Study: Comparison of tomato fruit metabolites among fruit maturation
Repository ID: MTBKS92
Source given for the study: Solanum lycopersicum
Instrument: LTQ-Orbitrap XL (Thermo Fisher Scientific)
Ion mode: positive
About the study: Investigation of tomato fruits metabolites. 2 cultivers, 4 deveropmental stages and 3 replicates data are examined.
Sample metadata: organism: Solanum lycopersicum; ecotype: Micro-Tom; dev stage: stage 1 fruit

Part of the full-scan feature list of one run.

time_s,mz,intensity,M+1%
5895,235.184,6.8e4,-
5895,563.917,3.2e4,-
5897,104.009,5.1e4,-
5897,423.189,3.0e4,-
5901,247.943,1.6e5,-
5901,122.019,5.6e4,-
5901,163.046,2.8e4,-
5902,150.014,1.6e5,-
5904,102.091,1.8e5,-
5908,235.175,3.5e4,-
5909,235.186,3.6e4,-
5918,148.019,3.5e4,-
5922,363.790,3.3e4,-
5950,235.185,4.1e4,-
5979,280.995,4.3e4,-
5987,536.758,3.2e4,-
